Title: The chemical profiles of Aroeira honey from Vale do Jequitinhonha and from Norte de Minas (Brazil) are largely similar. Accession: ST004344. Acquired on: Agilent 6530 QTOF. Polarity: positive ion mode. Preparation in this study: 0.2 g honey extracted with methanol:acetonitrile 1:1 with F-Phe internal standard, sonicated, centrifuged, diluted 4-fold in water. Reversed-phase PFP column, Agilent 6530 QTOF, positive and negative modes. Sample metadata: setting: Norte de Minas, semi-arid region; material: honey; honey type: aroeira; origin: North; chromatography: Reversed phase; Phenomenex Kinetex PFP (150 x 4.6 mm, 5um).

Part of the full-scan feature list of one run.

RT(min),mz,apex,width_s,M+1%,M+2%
10.14,175.086,7.1e3,4,-,-
10.14,194.082,4.8e3,4,-,-
10.15,351.105,4.0e4,7,20,4
10.15,311.112,6.0e3,7,26,-
10.18,120.080,8.4e3,4,-,-
10.18,481.261,1.4e4,4,25,7
10.22,106.065,7.1e3,9,-,-
10.24,371.167,1.1e4,5,21,-
10.29,211.130,2.4e4,5,11,-
10.31,337.089,9.5e3,6,18,-
10.32,324.123,1.5e4,4,24,-
10.32,207.137,1.1e4,5,19,-
10.32,172.039,7.0e3,4,17,-
10.32,123.081,6.3e3,5,14,-
10.32,149.095,5.7e3,5,-,-
10.33,247.130,1.0e4,4,18,-
10.33,158.059,9.8e3,5,-,-
10.34,421.204,1.0e4,4,21,8
10.35,355.172,1.2e4,5,18,-
10.36,121.063,2.0e4,4,14,-
10.37,226.097,9.0e3,4,-,-
10.39,195.091,1.0e4,4,17,-
10.40,213.101,1.2e4,4,19,-
10.42,283.107,7.9e3,4,-,-
10.44,149.095,4.5e3,5,-,-
10.45,207.137,8.5e3,7,19,-
10.47,284.221,4.6e3,5,23,-
10.48,525.287,1.1e4,4,25,7
10.49,355.172,1.0e4,8,26,-
10.49,213.042,8.9e3,7,12,-
10.50,247.130,1.0e4,7,17,-
10.50,213.044,9.1e3,6,12,-
10.50,123.115,4.6e3,5,-,-
10.51,361.146,9.5e3,4,20,-
10.52,116.106,1.0e5,10,8,1
10.62,239.088,9.7e3,6,16,-
10.65,339.133,4.8e3,4,24,-
10.66,121.063,1.4e5,4,9,-
10.66,149.058,3.2e4,4,14,-
10.66,205.015,2.3e4,4,10,-
10.66,251.021,1.6e4,4,12,-
10.66,186.042,8.3e3,3,17,-
10.66,109.064,8.2e3,4,-,-
10.66,465.229,8.1e3,4,32,-
10.66,355.101,7.8e3,4,-,-
10.66,235.043,5.2e3,4,26,29
10.66,407.055,5.1e3,3,-,-
10.72,209.113,6.9e3,5,-,-
10.75,189.020,1.0e4,5,14,-
10.75,241.043,8.7e3,5,-,-
10.75,314.127,8.5e3,5,-,-
10.75,235.026,8.0e3,5,16,-
10.75,569.312,7.1e3,5,30,-
10.75,137.057,6.4e3,5,-,-
10.75,133.063,5.4e3,6,-,-
10.75,151.073,4.6e3,4,-,-
10.76,106.063,6.3e3,6,-,-
10.77,317.155,7.9e3,8,23,-
10.79,283.106,1.3e4,4,22,-
10.80,130.063,1.2e4,5,18,-
10.81,363.131,5.0e3,5,28,-
10.85,245.112,5.4e3,6,-,-
10.87,223.130,1.6e4,4,20,-
10.88,121.062,5.3e3,13,-,-
10.88,405.171,6.9e3,5,18,-
10.88,243.118,6.7e3,11,18,-
10.93,455.180,5.3e3,5,41,-
10.95,922.010,1.4e4,100,-,-
10.96,509.255,6.0e3,4,30,11
10.99,385.145,1.2e4,9,-,-
10.99,613.339,4.6e3,4,29,-
11.00,303.118,5.7e4,5,17,3
11.00,123.078,1.4e4,5,14,-
11.00,319.083,5.3e3,4,19,-
11.01,165.089,7.9e3,5,19,-
11.01,263.125,5.8e3,4,21,-
11.10,245.090,5.7e3,5,-,-
11.11,397.137,5.2e3,4,24,12
11.13,385.144,1.4e4,7,-,-
11.15,369.142,7.4e3,4,30,-
11.17,185.112,1.5e4,6,12,-
11.18,273.165,1.0e4,10,17,-
11.20,683.324,6.7e3,3,33,-
11.21,353.155,2.9e4,5,20,4
11.21,553.280,5.7e3,4,23,-
11.22,293.126,6.7e3,5,31,-
11.24,501.184,8.5e3,6,31,8
11.24,387.161,5.4e3,5,27,-
11.34,121.049,6.5e3,32,-,-
11.37,355.170,3.7e4,5,19,4
11.41,455.178,6.4e3,6,34,11
11.42,387.158,6.5e3,7,36,15
11.43,413.263,9.6e3,16,-,-
11.43,235.041,6.8e3,5,21,-
11.43,387.049,4.9e3,4,22,-
11.44,121.061,1.8e5,4,9,-
11.44,371.077,9.0e4,4,21,4
11.44,205.013,7.2e4,5,10,-
11.44,355.099,3.0e4,4,32,17
11.44,251.019,2.0e4,6,14,-
11.44,393.058,1.1e4,4,24,-
11.44,537.141,7.9e3,3,28,-
11.44,211.030,7.9e3,5,-,-
11.44,262.012,7.4e3,5,21,-
11.44,246.040,6.0e3,6,19,-
11.44,248.073,4.9e3,6,-,-
11.45,230.062,1.3e4,5,-,-
11.45,375.144,1.0e4,4,-,-
11.45,193.116,9.7e3,4,16,-
11.47,265.093,9.2e3,5,24,-
11.51,118.061,2.2e5,4,9,-
11.51,117.053,1.7e4,5,-,-
11.51,106.061,6.2e3,11,-,-
11.51,218.207,6.0e3,5,13,-
11.52,146.055,9.9e4,5,11,-
11.53,281.171,1.5e4,6,21,-
11.54,281.170,1.3e4,6,24,-
11.58,314.134,3.1e4,4,25,4
11.58,268.128,1.2e4,4,24,-
11.59,255.053,4.6e3,4,-,-
11.60,415.160,5.1e4,4,19,5
11.60,227.054,4.7e4,5,10,-
11.60,399.182,2.8e4,4,35,24
11.60,211.086,2.3e4,4,-,-
11.60,233.071,2.2e4,4,10,-
11.60,209.044,1.1e4,5,12,-
11.60,243.027,8.2e3,5,12,-
11.60,107.081,6.9e3,8,-,-
11.60,421.166,5.5e3,4,29,34
11.60,625.245,5.2e3,3,36,17
11.60,431.133,4.7e3,4,-,-
11.60,193.067,4.6e3,5,-,-
11.60,603.265,4.6e3,4,25,-
11.61,125.092,1.6e4,5,12,-
11.61,139.002,1.0e4,6,-,-
11.61,437.141,9.6e3,4,19,-
11.61,225.016,5.9e3,5,13,19
11.65,107.075,5.1e3,5,-,-
11.68,223.126,5.0e3,6,-,-
11.70,211.060,8.7e3,4,-,-
11.70,109.097,5.8e3,7,15,-
11.73,130.118,1.8e4,6,11,-
11.74,277.129,1.3e4,5,24,-
11.77,130.061,5.3e3,5,-,-
11.79,335.100,5.5e3,46,19,-
11.80,293.124,5.6e3,6,30,-
11.80,393.110,4.8e3,5,-,-
11.82,190.997,6.6e4,4,8,-
11.82,135.039,5.4e4,4,10,-
11.82,343.044,2.7e4,3,18,-
11.82,327.067,1.1e4,3,28,25
11.82,216.046,8.1e3,4,-,-
11.82,247.996,7.5e3,4,-,-
11.82,121.047,5.5e3,25,-,-
11.82,250.034,5.2e3,4,-,-
11.82,495.093,5.1e3,3,28,-
11.83,109.061,1.6e4,7,15,-
11.83,153.050,8.9e3,4,-,-
11.83,237.002,5.5e3,4,-,-
11.84,321.120,7.9e3,5,29,-
11.84,234.057,5.6e3,5,-,-
11.85,267.115,2.3e4,4,17,-
11.85,283.081,6.0e3,4,-,-
11.85,212.103,7.5e3,4,19,-
11.85,230.113,6.3e3,5,-,-
11.85,209.112,4.7e3,4,-,-
11.89,137.055,6.3e3,5,-,-
11.90,345.148,1.2e4,6,21,-
11.92,347.080,7.5e3,27,-,-
11.92,107.071,6.5e3,106,-,-
11.97,122.094,2.8e4,128,-,-
11.97,347.115,8.5e3,49,-,-
11.98,267.058,1.1e4,35,-,-
11.98,375.195,9.3e3,9,25,10
11.98,351.091,5.3e3,44,-,-
12.00,333.100,7.5e4,52,21,-
12.00,323.135,4.3e4,4,25,-
12.00,277.129,8.2e3,4,25,-
12.00,106.061,7.9e3,6,-,-
12.00,132.076,6.8e3,4,-,-
12.00,315.147,5.4e3,7,22,-
12.01,178.082,9.9e3,4,12,-
12.02,301.137,4.3e4,16,-,-
12.02,922.010,1.7e4,24,22,5
12.07,141.958,2.9e4,7,-,-
12.07,131.929,5.2e3,5,-,-
12.09,267.062,2.1e4,5,-,-
12.10,308.089,3.6e4,4,17,-
12.11,149.023,2.0e4,6,11,-
12.12,125.986,2.1e4,6,-,-
12.12,211.094,8.7e3,5,-,-
12.12,333.104,3.3e4,6,22,-
12.12,301.141,1.9e4,6,-,-
12.12,122.096,1.3e4,6,-,-
12.12,335.138,6.4e3,6,-,-
12.12,135.044,4.9e3,4,-,-
12.12,242.943,4.9e3,5,-,-
12.15,128.951,1.0e4,3,-,-
12.15,172.976,9.6e3,7,-,-
